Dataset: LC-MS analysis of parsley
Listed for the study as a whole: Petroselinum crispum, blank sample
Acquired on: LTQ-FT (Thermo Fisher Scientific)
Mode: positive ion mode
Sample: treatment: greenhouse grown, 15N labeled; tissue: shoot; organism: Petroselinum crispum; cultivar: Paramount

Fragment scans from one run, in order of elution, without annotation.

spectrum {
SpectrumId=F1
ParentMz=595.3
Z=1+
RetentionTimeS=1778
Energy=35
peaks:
> 296.9/100%
> 266.9/35%
> 428.8/25%
> 296.2/18%
> 463.1/13%
> 577.1/11%
> 568.7/7%
> 411.1/6%
> 295.0/5%
> 523.3/4%
}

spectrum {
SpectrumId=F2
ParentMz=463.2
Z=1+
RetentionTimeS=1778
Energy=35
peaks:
> 167.1/100%
> 296.8/5%
}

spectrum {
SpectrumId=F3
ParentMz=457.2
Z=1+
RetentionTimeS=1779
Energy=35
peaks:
> 439.0/100%
> 339.0/76%
> 295.1/48%
> 320.8/42%
> 447.5/25%
> 240.9/20%
> 259.2/19%
> 152.9/18%
> 335.2/17%
> 294.5/17%
}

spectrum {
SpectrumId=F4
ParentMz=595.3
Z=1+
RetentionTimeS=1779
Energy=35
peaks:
> 296.9/100%
> 428.5/39%
> 266.9/25%
> 295.8/10%
> 577.3/5%
> 391.1/5%
> 463.1/5%
}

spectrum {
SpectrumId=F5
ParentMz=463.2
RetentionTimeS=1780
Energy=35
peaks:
> 167.0/100%
> 296.7/6%
}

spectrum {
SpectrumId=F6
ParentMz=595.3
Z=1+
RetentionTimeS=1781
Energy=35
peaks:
> 296.9/100%
> 266.8/27%
> 428.8/21%
> 296.0/8%
> 428.0/5%
}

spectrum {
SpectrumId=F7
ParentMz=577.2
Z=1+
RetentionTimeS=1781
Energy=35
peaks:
> 167.1/100%
> 387.1/11%
> 415.3/8%
> 559.4/8%
}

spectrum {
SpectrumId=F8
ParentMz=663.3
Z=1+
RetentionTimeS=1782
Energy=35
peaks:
> 281.1/100%
> 298.9/90%
> 645.2/87%
> 263.0/82%
> 461.1/50%
> 501.2/42%
> 346.4/36%
> 311.3/30%
> 478.5/24%
> 217.1/24%
}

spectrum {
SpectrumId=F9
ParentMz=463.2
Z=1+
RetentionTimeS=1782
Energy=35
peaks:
> 167.0/100%
> 296.7/5%
> 134.9/5%
}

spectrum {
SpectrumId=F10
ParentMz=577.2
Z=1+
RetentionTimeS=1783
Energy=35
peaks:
> 167.1/100%
> 559.0/15%
> 415.3/10%
}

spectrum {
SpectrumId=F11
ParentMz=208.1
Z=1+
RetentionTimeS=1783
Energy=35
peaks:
> 190.0/100%
> 164.1/42%
> 152.0/25%
> 148.0/18%
> 163.2/14%
> 151.1/13%
> 180.1/13%
> 166.0/13%
> 138.0/10%
> 146.1/9%
}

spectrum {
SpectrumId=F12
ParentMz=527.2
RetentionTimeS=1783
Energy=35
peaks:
> 167.1/100%
> 509.0/7%
> 365.1/5%
}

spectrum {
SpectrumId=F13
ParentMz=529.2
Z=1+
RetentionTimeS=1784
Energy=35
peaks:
> 167.0/100%
> 168.0/66%
> 201.0/48%
> 202.1/34%
> 166.1/22%
> 363.8/13%
> 368.1/8%
> 512.2/6%
> 153.1/6%
> 165.1/5%
}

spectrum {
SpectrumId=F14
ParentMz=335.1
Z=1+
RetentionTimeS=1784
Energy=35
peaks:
> 137.0/100%
> 317.3/20%
> 138.0/15%
> 173.2/7%
> 289.2/4%
> 180.1/4%
> 316.3/4%
}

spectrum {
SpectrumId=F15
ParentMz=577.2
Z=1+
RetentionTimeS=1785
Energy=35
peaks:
> 167.1/100%
> 415.3/17%
> 559.2/11%
> 357.3/5%
> 387.3/5%
> 287.2/5%
> 558.2/4%
}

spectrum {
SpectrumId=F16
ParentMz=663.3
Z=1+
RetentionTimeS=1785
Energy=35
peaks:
> 645.1/100%
> 295.0/90%
> 281.0/82%
> 346.4/76%
> 501.2/41%
> 298.8/40%
> 478.5/40%
> 263.1/37%
> 347.2/35%
> 497.0/31%
}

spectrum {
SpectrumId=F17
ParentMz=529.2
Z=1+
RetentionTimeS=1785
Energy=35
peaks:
> 167.0/100%
> 168.1/85%
> 201.9/71%
> 201.0/55%
> 512.2/16%
> 166.0/16%
> 153.1/10%
> 165.1/10%
> 363.5/10%
> 154.2/8%
}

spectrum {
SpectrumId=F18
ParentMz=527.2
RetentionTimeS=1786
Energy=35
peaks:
> 167.1/100%
> 509.2/14%
> 365.1/10%
}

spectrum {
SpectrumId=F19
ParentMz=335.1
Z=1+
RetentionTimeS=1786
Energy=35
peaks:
> 137.0/100%
> 138.1/17%
> 317.1/11%
> 316.4/5%
> 173.1/5%
}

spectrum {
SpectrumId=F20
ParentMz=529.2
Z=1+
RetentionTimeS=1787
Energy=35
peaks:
> 167.1/100%
> 512.8/11%
> 347.0/7%
> 513.5/5%
> 167.9/4%
> 415.2/4%
}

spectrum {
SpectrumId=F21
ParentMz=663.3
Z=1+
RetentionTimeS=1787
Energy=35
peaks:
> 645.2/100%
> 281.2/60%
> 298.9/39%
> 478.7/36%
> 346.8/32%
> 533.2/30%
> 263.0/26%
> 501.1/25%
> 316.9/20%
> 496.8/19%
}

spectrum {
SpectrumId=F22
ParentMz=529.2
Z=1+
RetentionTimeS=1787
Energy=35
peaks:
> 167.1/100%
> 168.1/55%
> 201.0/46%
> 202.1/38%
> 166.0/13%
> 512.3/11%
> 165.2/9%
> 182.9/9%
> 335.0/9%
> 383.4/8%
}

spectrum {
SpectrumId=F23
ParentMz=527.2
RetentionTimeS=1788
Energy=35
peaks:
> 167.0/100%
> 509.3/16%
> 483.4/10%
> 365.2/8%
> 397.1/5%
}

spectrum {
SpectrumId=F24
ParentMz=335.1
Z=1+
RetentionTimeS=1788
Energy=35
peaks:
> 137.0/100%
> 317.1/18%
> 138.0/13%
> 172.9/6%
> 179.9/5%
}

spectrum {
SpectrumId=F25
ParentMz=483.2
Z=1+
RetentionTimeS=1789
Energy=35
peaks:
> 167.0/100%
> 168.1/60%
> 467.2/9%
> 322.1/8%
> 466.2/8%
> 308.1/6%
> 314.2/6%
> 198.0/5%
> 402.2/5%
> 321.0/4%
}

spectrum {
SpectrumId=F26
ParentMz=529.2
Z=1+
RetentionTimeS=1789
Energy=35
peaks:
> 167.1/100%
> 346.8/20%
> 513.1/16%
> 310.9/6%
}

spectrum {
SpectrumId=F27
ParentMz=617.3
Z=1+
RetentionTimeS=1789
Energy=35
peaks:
> 599.1/100%
> 397.1/18%
> 379.1/16%
> 433.2/14%
> 414.6/10%
> 396.4/10%
> 249.1/9%
> 305.1/6%
> 485.4/6%
> 230.9/6%
}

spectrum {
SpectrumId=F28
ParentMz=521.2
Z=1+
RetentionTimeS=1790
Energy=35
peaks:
> 167.1/100%
> 503.3/17%
> 349.5/8%
> 359.2/8%
> 403.2/8%
> 354.9/8%
> 168.2/8%
> 299.0/6%
> 345.2/6%
> 391.2/6%
}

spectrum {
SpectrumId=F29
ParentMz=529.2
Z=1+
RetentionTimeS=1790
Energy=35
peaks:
> 167.1/100%
> 513.1/18%
> 347.0/11%
> 328.8/4%
}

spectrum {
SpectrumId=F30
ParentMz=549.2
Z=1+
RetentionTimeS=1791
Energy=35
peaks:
> 383.0/100%
> 221.1/56%
> 167.0/21%
> 530.9/15%
> 365.1/11%
> 382.4/9%
> 531.7/6%
> 281.1/4%
}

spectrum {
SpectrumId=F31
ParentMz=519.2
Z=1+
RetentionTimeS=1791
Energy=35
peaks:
> 167.0/100%
> 501.2/28%
> 335.1/11%
> 299.1/8%
> 353.0/8%
> 317.1/6%
> 483.2/5%
> 334.5/4%
}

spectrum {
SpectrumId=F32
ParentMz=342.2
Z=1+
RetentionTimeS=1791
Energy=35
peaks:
> 134.9/100%
> 324.2/48%
> 323.3/21%
> 297.0/15%
> 296.4/14%
> 117.0/11%
> 180.1/6%
> 314.5/5%
> 306.2/4%
}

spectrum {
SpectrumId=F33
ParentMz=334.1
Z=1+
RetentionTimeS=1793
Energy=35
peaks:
> 136.9/100%
}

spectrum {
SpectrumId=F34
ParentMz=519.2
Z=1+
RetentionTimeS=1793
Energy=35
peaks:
> 167.0/100%
> 501.3/30%
> 335.2/12%
> 316.8/6%
> 281.0/5%
> 299.3/5%
> 397.2/5%
> 502.3/5%
> 253.1/4%
> 357.4/4%
}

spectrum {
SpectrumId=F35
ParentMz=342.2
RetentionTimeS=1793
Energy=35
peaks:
> 135.0/100%
> 324.2/49%
> 323.2/37%
> 296.9/23%
> 116.9/10%
> 296.0/8%
> 314.4/7%
> 306.3/7%
}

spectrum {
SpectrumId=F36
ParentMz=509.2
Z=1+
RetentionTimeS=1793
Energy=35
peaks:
> 166.9/100%
> 324.9/27%
> 491.3/26%
> 306.6/23%
> 379.0/14%
> 324.0/14%
> 261.1/13%
> 473.2/12%
> 361.2/10%
> 391.1/9%
}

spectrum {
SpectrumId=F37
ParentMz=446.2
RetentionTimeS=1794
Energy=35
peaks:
> 428.1/100%
> 314.2/67%
> 438.6/51%
> 296.5/33%
> 364.7/32%
> 152.1/31%
> 306.0/28%
> 267.1/25%
> 418.6/23%
> 433.6/22%
}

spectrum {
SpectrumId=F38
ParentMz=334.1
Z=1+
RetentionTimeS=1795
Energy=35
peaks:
> 137.0/100%
}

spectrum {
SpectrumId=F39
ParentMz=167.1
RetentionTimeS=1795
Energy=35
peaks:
> 120.9/100%
> 149.0/6%
}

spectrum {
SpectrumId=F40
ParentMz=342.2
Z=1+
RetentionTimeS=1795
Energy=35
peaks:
> 134.9/100%
> 323.1/52%
> 324.3/32%
> 296.8/23%
> 116.9/8%
> 314.4/7%
> 305.1/6%
}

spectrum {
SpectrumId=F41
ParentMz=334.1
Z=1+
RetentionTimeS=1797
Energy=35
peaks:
> 137.0/100%
}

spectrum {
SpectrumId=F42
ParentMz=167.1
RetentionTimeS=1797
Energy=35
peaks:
> 120.9/100%
> 149.0/6%
}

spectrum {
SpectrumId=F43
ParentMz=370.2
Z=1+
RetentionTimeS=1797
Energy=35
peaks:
> 335.0/100%
> 352.6/90%
> 190.5/31%
> 299.0/24%
> 316.9/21%
> 189.1/9%
> 191.2/9%
> 172.8/8%
> 316.0/6%
> 233.0/6%
}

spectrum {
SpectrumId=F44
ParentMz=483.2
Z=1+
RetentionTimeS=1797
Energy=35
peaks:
> 167.1/100%
> 465.2/69%
> 321.1/37%
> 447.4/23%
> 351.1/12%
> 303.0/10%
> 294.7/7%
> 421.0/7%
> 455.7/6%
> 285.2/6%
}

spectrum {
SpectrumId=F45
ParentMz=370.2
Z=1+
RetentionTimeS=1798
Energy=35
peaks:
> 335.0/100%
> 353.0/52%
> 352.1/41%
> 191.1/22%
> 299.1/17%
> 316.8/14%
> 334.2/12%
> 190.2/11%
> 173.0/10%
> 361.3/8%
}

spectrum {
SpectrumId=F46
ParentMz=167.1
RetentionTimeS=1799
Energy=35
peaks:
> 120.9/100%
> 149.0/5%
}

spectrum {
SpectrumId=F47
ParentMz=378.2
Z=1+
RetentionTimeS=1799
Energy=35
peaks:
> 360.9/100%
> 180.8/45%
> 360.2/38%
> 136.9/12%
> 332.1/11%
> 334.2/7%
> 347.2/6%
> 265.2/6%
> 199.1/5%
> 217.2/5%
}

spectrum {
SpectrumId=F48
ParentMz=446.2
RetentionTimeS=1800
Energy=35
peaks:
> 428.5/100%
> 152.1/61%
> 314.2/50%
> 296.8/49%
> 284.2/28%
> 402.2/14%
> 296.0/12%
> 429.3/11%
> 134.1/10%
> 379.5/10%
}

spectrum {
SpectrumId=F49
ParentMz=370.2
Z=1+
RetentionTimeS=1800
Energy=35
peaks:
> 294.9/100%
> 355.0/51%
> 363.1/45%
> 354.4/40%
> 353.7/38%
> 258.6/28%
> 337.1/27%
> 332.3/20%
> 222.6/18%
> 133.0/13%
}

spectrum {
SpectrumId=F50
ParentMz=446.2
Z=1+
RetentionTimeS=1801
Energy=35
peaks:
> 314.2/100%
> 428.3/81%
> 152.1/78%
> 428.9/58%
> 297.1/50%
> 266.4/44%
> 296.3/27%
> 427.7/23%
> 400.1/23%
> 134.1/20%
}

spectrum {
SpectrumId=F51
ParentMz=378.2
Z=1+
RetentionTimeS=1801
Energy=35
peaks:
> 360.9/100%
> 360.1/40%
> 181.1/30%
> 137.0/11%
> 318.1/9%
> 369.0/7%
> 334.1/7%
> 343.1/7%
> 325.0/6%
> 287.5/4%
}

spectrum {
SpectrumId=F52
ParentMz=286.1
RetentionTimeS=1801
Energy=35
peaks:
> 268.2/100%
> 269.1/26%
> 267.3/21%
> 254.2/19%
> 243.4/18%
> 225.1/15%
> 197.2/13%
> 271.1/12%
> 240.0/10%
> 198.2/10%
}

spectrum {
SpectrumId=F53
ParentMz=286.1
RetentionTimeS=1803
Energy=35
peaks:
> 268.2/100%
> 269.1/64%
> 267.1/32%
> 251.0/10%
> 286.2/10%
> 271.2/9%
> 259.3/9%
> 243.1/9%
> 173.2/8%
> 146.9/7%
}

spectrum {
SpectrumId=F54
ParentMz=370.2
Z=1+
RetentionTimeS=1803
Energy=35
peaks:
> 295.2/100%
> 354.1/72%
> 354.9/64%
> 294.5/49%
> 258.4/36%
> 222.7/32%
> 259.1/23%
> 363.2/21%
> 241.4/11%
> 336.4/10%
}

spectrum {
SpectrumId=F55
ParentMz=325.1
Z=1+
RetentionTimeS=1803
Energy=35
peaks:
> 268.1/100%
> 269.2/43%
> 307.1/5%
> 212.1/4%
}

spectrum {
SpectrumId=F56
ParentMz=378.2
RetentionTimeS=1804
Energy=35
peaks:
> 361.0/100%
> 181.0/37%
> 360.1/28%
> 137.0/13%
> 180.0/10%
> 343.0/9%
> 351.3/6%
> 306.8/5%
> 333.4/5%
> 318.2/5%
}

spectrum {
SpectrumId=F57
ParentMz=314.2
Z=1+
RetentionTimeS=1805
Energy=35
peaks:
> 296.7/100%
> 135.0/25%
> 184.0/13%
> 183.0/7%
> 300.2/4%
}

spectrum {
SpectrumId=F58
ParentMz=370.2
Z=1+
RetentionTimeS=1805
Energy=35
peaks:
> 294.9/100%
> 354.2/71%
> 355.0/53%
> 258.7/42%
> 222.9/29%
> 336.8/23%
> 363.1/22%
> 327.1/10%
> 294.0/9%
> 309.2/9%
}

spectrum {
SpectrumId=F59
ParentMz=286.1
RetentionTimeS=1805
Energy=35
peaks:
> 268.3/100%
> 269.0/69%
> 251.0/33%
> 267.3/24%
> 286.1/12%
> 277.1/11%
> 258.1/11%
> 122.9/9%
> 188.8/7%
> 175.1/6%
}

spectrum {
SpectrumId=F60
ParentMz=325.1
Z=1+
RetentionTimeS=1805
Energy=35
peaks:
> 268.2/100%
> 269.3/34%
> 212.2/4%
}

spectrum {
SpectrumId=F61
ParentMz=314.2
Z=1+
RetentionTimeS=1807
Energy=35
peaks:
> 296.6/100%
> 134.9/19%
> 184.0/15%
> 183.0/11%
> 279.0/7%
> 295.7/6%
}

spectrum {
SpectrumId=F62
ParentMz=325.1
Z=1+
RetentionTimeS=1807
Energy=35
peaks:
> 268.1/100%
> 269.2/31%
}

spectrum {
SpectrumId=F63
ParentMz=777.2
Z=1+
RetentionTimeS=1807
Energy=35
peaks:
> 647.1/100%
> 571.1/31%
> 701.2/16%
> 759.1/11%
> 559.2/6%
}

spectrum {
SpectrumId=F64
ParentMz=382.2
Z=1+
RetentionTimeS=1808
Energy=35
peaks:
> 364.2/100%
> 167.0/52%
> 310.7/33%
> 346.7/31%
> 328.4/19%
> 365.2/15%
> 346.0/15%
> 236.4/10%
> 318.4/10%
> 336.1/9%
}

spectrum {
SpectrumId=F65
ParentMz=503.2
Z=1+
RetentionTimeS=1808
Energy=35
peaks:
> 341.2/100%
> 195.1/5%
}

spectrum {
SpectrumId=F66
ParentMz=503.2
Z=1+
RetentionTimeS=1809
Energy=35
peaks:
> 341.2/100%
}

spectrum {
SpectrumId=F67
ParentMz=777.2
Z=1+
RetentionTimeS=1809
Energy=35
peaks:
> 647.1/100%
> 571.1/33%
> 701.0/18%
> 759.2/11%
> 559.1/5%
}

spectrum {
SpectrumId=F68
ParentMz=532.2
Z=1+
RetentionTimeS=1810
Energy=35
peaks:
> 352.8/100%
> 334.9/62%
> 299.2/30%
> 317.1/21%
> 514.4/20%
> 167.1/13%
> 513.6/9%
> 416.3/7%
> 351.3/6%
> 364.3/6%
}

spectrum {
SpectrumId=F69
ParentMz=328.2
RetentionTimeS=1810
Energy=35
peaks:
> 149.0/100%
> 310.1/66%
> 310.7/52%
> 135.1/15%
> 148.4/12%
> 130.9/9%
> 319.1/9%
> 252.0/8%
> 283.2/8%
> 134.3/5%
}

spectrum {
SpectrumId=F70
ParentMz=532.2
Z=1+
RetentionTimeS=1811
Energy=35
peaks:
> 334.9/100%
> 353.0/81%
> 352.4/61%
> 299.1/24%
> 317.0/21%
> 513.6/18%
> 514.9/12%
> 496.9/11%
> 173.0/9%
> 305.1/9%
}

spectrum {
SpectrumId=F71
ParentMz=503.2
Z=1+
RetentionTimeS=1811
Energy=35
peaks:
> 341.1/100%
> 195.1/5%
}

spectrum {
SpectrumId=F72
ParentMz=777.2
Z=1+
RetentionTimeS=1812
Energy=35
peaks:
> 647.1/100%
> 571.1/41%
> 701.2/19%
> 759.3/11%
> 559.1/7%
> 311.1/5%
}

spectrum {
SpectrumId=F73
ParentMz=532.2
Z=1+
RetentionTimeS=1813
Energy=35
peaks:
> 352.9/100%
> 334.9/61%
> 317.0/32%
> 352.2/28%
> 298.9/27%
> 514.0/20%
> 173.0/11%
> 316.3/8%
> 483.3/8%
> 514.6/8%
}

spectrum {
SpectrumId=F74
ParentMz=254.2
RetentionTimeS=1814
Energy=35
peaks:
> 209.0/100%
}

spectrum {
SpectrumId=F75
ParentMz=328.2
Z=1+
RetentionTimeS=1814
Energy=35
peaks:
> 310.4/100%
> 149.0/75%
> 135.0/16%
> 148.4/14%
> 309.3/13%
> 268.1/9%
> 283.1/6%
> 269.2/6%
> 296.4/5%
> 252.0/4%
}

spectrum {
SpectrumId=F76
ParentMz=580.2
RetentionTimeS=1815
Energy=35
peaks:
> 447.2/100%
> 239.1/97%
> 544.6/66%
> 448.3/60%
> 562.4/57%
> 400.4/38%
> 561.4/38%
> 235.1/38%
> 270.6/33%
> 563.2/32%
}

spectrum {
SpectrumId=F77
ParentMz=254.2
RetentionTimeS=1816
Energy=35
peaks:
> 209.0/100%
}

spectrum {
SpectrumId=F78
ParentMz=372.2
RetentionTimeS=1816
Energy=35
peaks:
> 165.1/100%
}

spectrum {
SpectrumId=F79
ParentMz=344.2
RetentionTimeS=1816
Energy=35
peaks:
> 165.1/100%
> 326.8/34%
> 325.9/7%
}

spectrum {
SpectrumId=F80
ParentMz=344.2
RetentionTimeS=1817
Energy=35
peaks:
> 165.0/100%
> 326.7/37%
}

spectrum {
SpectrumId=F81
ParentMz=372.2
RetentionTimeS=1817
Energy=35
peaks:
> 165.0/100%
}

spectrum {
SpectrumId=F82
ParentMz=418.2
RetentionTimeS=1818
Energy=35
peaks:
> 239.1/100%
> 400.7/15%
}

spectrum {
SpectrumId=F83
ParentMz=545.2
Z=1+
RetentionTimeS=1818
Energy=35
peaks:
> 527.1/100%
> 369.1/75%
> 415.1/33%
> 501.4/26%
> 357.0/24%
> 425.0/20%
> 509.2/19%
> 189.1/17%
> 383.3/13%
> 233.0/13%
}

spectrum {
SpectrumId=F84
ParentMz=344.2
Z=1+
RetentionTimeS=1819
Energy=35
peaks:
> 165.0/100%
> 326.7/31%
}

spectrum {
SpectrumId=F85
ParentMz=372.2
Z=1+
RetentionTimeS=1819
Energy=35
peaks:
> 165.1/100%
}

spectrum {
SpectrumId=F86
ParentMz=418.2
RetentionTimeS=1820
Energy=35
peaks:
> 239.1/100%
> 401.1/9%
}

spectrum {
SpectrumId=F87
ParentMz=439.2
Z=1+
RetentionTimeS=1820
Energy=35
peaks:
> 421.2/100%
> 277.2/62%
> 393.1/13%
> 395.1/13%
> 427.2/11%
> 394.3/10%
> 309.0/10%
> 247.2/9%
> 191.2/9%
> 265.2/9%
}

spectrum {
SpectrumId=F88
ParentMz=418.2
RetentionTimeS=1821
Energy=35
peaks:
> 239.1/100%
> 401.0/8%
}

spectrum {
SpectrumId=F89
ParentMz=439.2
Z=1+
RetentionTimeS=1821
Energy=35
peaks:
> 277.1/100%
> 421.2/59%
> 427.5/18%
> 403.2/15%
> 430.3/10%
> 422.6/9%
> 395.0/8%
> 259.1/6%
> 321.2/6%
> 420.1/6%
}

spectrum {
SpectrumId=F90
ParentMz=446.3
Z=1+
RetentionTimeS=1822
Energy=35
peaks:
> 239.1/100%
}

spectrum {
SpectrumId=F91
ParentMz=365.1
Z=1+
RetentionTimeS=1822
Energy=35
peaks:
> 347.2/100%
> 183.1/25%
> 203.0/25%
> 319.1/20%
> 346.2/12%
> 329.6/9%
> 290.5/9%
> 303.3/9%
> 217.2/8%
> 284.3/6%
}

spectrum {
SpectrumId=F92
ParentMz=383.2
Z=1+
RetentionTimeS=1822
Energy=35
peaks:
> 365.2/100%
> 347.3/17%
> 221.1/13%
> 253.1/12%
> 316.9/11%
> 195.1/10%
> 266.9/9%
> 373.8/8%
> 341.2/8%
> 189.1/8%
}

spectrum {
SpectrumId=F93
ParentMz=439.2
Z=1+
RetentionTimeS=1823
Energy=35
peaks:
> 277.1/100%
> 421.3/93%
> 395.2/28%
> 393.2/24%
> 420.5/22%
> 275.0/19%
> 276.3/13%
> 409.3/12%
> 352.8/11%
> 258.3/11%
}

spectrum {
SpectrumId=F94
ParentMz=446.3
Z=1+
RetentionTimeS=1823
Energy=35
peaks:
> 239.0/100%
}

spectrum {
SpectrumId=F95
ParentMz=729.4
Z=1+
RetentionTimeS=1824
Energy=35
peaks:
> 567.0/100%
> 365.1/70%
> 711.3/55%
> 420.1/55%
> 419.2/47%
> 555.2/44%
> 293.4/38%
> 581.3/25%
> 635.1/23%
> 289.2/22%
}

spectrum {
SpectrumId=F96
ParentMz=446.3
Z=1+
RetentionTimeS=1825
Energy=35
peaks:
> 239.1/100%
}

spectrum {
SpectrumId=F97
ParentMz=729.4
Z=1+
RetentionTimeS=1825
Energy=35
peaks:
> 365.1/100%
> 419.2/87%
> 347.2/48%
> 567.0/48%
> 523.2/31%
> 311.1/25%
> 407.2/19%
> 403.1/17%
> 351.0/17%
> 243.0/16%
}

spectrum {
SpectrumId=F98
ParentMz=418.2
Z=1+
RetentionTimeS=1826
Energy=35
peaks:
> 240.0/100%
> 239.1/84%
> 402.0/18%
> 401.0/12%
}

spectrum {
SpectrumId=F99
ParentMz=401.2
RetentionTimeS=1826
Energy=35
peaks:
> 355.1/100%
> 340.8/97%
> 383.3/84%
> 338.8/78%
> 362.6/70%
> 310.7/61%
> 239.0/40%
> 249.2/38%
> 285.0/37%
> 311.3/34%
}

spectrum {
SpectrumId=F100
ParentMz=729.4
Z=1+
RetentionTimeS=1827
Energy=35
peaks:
> 419.2/100%
> 365.0/93%
> 711.2/44%
> 566.6/41%
> 710.6/35%
> 599.1/24%
> 625.5/23%
> 437.3/23%
> 567.3/23%
> 692.9/22%
}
